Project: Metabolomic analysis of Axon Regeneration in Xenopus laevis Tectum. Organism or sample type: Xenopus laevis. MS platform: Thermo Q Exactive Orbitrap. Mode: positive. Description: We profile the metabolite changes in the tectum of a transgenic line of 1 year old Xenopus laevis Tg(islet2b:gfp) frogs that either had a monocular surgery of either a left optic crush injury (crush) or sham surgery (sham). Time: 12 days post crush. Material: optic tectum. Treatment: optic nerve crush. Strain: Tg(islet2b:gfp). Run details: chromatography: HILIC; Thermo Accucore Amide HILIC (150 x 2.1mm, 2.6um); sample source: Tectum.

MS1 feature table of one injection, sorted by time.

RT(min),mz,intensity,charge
0.83,421.2313,3.8e5,-
0.83,457.2759,3.8e5,-
0.83,270.3147,3.8e5,-
0.83,659.3512,3.7e5,1
0.83,454.1694,3.7e5,-
0.83,481.2603,3.6e5,-
0.83,308.2423,3.5e5,-
0.83,573.4110,3.5e5,-
0.83,91.0544,3.5e5,-
0.83,524.3147,3.5e5,1
0.83,285.2894,3.4e5,-
0.83,387.0859,3.4e5,-
0.83,188.1641,3.2e5,-
0.83,251.1845,3.2e5,-
0.83,268.2110,3.2e5,-
0.83,495.0891,3.2e5,-
0.83,258.2782,3.2e5,-
0.83,200.2004,3.2e5,-
0.83,146.9800,3.2e5,-
0.83,94.0654,3.1e5,-
0.83,228.2316,3.1e5,-
0.83,254.2834,3.1e5,-
0.83,245.1100,3.1e5,-
0.83,656.3920,3.0e5,-
0.83,405.0521,3.0e5,-
0.83,186.1848,3.0e5,-
0.83,272.2939,3.0e5,-
0.83,434.2657,2.9e5,-
0.83,108.0809,2.9e5,-
0.83,160.1329,2.9e5,-
0.83,140.0679,2.9e5,-
0.83,585.2865,2.9e5,-
0.83,669.4165,2.9e5,-
0.83,71.0820,2.8e5,-
0.83,773.4424,2.8e5,-
0.83,101.1075,2.8e5,-
0.83,114.1277,2.7e5,-
0.83,439.2208,2.7e5,-
0.83,121.9743,2.7e5,-
0.83,158.1536,2.7e5,-
0.83,214.2160,2.7e5,-
0.83,328.3199,2.6e5,-
0.83,242.2471,2.6e5,-
0.83,389.2497,2.5e5,-
0.83,425.2859,2.5e5,-
0.83,626.3939,2.5e5,-
0.83,303.1406,2.4e5,-
0.83,172.1691,2.4e5,-
0.83,391.1923,2.4e5,-
0.83,807.4034,2.4e5,-
0.83,455.1946,2.3e5,-
0.83,525.2865,2.2e5,-
0.83,202.1796,2.2e5,-
0.83,713.4426,2.2e5,-
0.83,122.0963,2.2e5,-
0.83,568.4557,2.1e5,-
0.83,97.0763,2.0e5,-
0.83,485.2442,1.9e5,-
0.83,276.2680,1.9e5,-
0.83,144.1379,1.9e5,-
0.83,689.4939,1.8e5,-
0.83,195.1488,1.7e5,-
0.83,239.1483,1.7e5,-
0.83,347.1665,1.6e5,-
0.83,479.0942,1.6e5,-
0.83,423.3222,1.5e5,-
0.83,342.2111,1.5e5,-
0.83,569.3440,1.5e5,-
0.83,368.2882,1.5e5,-
0.83,787.4774,1.5e5,-
0.83,240.9664,1.3e5,-
0.83,294.2784,1.3e5,-
0.83,709.5127,1.3e5,-
0.88,398.2403,1.5e6,-
0.88,453.1660,1.3e6,-
0.88,443.3329,9.5e5,1
0.88,479.3577,9.0e5,-
0.88,437.1922,7.5e5,1
0.88,132.0030,6.7e5,-
0.88,399.3069,5.2e5,-
0.88,461.3471,4.1e5,-
0.88,503.3330,4.0e5,1
0.88,385.2912,3.8e5,-
0.88,516.2938,3.6e5,-
0.88,533.3436,3.3e5,-
0.88,518.3096,3.2e5,-
0.88,489.3174,3.1e5,-
0.88,567.3471,2.7e5,-
0.88,591.3851,2.5e5,-
0.88,680.4780,2.3e5,-
0.88,703.3773,2.1e5,-
0.88,527.3100,1.9e5,-
0.88,277.0820,1.9e5,-
0.88,773.4914,1.8e5,-
0.88,457.3486,1.7e5,-
0.88,332.2704,1.7e5,-
0.88,90.9770,1.6e5,-
0.88,488.2990,1.5e5,-
0.88,626.4969,1.5e5,-
0.88,484.2503,1.4e5,-
0.88,206.1018,1.3e5,-
0.88,478.3450,1.3e5,-
0.88,684.5389,1.3e5,-
0.90,532.3826,1.7e6,1
0.90,430.2423,1.6e6,1
0.90,526.4298,1.6e6,1
0.90,512.4143,1.6e6,1
0.90,482.4038,1.5e6,1
0.90,388.2529,1.4e6,1
0.90,620.4349,1.4e6,1
0.90,483.1641,1.4e6,1
0.90,556.4404,1.3e6,1
0.90,344.2268,1.3e6,1
0.90,468.3882,1.3e6,1
0.90,299.1204,1.2e6,1
0.90,498.3985,1.2e6,1
0.90,570.4559,1.1e6,1
0.90,438.3776,1.1e6,1
0.90,484.3829,1.1e6,1
0.90,432.2794,1.0e6,1
0.90,454.3725,1.0e6,1
0.90,610.3700,1.0e6,1
0.90,440.3569,1.0e6,1
0.90,476.3052,9.2e5,1
0.90,664.4611,9.0e5,1
0.90,487.3591,8.3e5,-
0.90,654.3959,7.7e5,-
0.90,424.3619,7.7e5,1
0.90,473.3435,7.1e5,1
0.90,473.2633,6.7e5,1
0.90,434.3113,6.7e5,-
0.90,698.4222,6.7e5,1
0.90,415.3017,6.7e5,1
0.90,708.4873,6.6e5,1
0.90,410.3464,6.5e5,1
0.90,520.3313,6.4e5,1
0.90,429.3175,6.3e5,1
0.90,394.3516,6.2e5,1
0.90,459.3278,6.2e5,1
0.90,659.5814,6.1e5,1
0.90,219.0945,5.6e5,-
0.90,179.0633,5.2e5,-
0.90,517.3696,5.1e5,1
0.90,531.3852,5.0e5,-
0.90,396.3308,4.9e5,1
0.90,196.2055,4.7e5,-
0.90,445.3122,4.4e5,1
0.90,401.2862,4.2e5,-
0.90,503.3539,4.1e5,-
0.90,380.3358,4.1e5,1
0.90,590.4243,3.6e5,1
0.90,208.1174,3.6e5,-
0.90,366.3203,3.6e5,-
0.90,540.4454,3.5e5,1
0.90,867.5234,3.4e5,1
0.90,547.3589,3.4e5,-
0.90,496.4193,3.4e5,-
0.90,546.3980,3.4e5,-
0.90,444.3072,3.3e5,-
0.90,625.3904,3.3e5,1
0.90,584.4715,3.2e5,-
0.90,489.3601,3.2e5,-
0.90,634.4504,3.2e5,1
0.90,564.3574,3.2e5,1
0.90,698.5335,3.0e5,1
0.90,352.3046,2.9e5,-
0.90,568.3407,2.8e5,-
0.90,678.4765,2.6e5,-
0.90,102.1279,2.6e5,-
0.90,494.3154,2.5e5,-
0.90,752.5135,2.5e5,1
0.90,519.3277,2.4e5,-
0.90,452.3933,2.4e5,-
0.90,786.4744,2.4e5,-
0.90,640.5339,2.4e5,-
0.90,684.5602,2.4e5,-
0.90,577.3693,2.2e5,-
0.90,608.3833,2.2e5,-
0.90,173.1070,2.1e5,-
0.90,416.2477,2.1e5,-
0.90,408.3670,2.1e5,-
0.90,268.2110,2.1e5,-
0.90,422.3828,2.0e5,-
0.90,466.4090,2.0e5,-
0.90,631.4525,1.9e5,1
0.90,470.3676,1.9e5,-
0.90,502.3716,1.9e5,-
0.90,768.5357,1.9e5,-
0.90,284.3233,1.9e5,-
0.90,305.1672,1.8e5,-
0.90,510.4350,1.8e5,-
0.90,582.3677,1.8e5,-
0.90,450.3506,1.8e5,-
0.90,164.0397,1.7e5,-
0.90,523.3212,1.7e5,-
0.90,708.5090,1.7e5,-
0.90,420.3305,1.7e5,-
0.90,628.4976,1.6e5,-
0.90,339.1515,1.6e5,-
0.90,796.5397,1.6e5,1
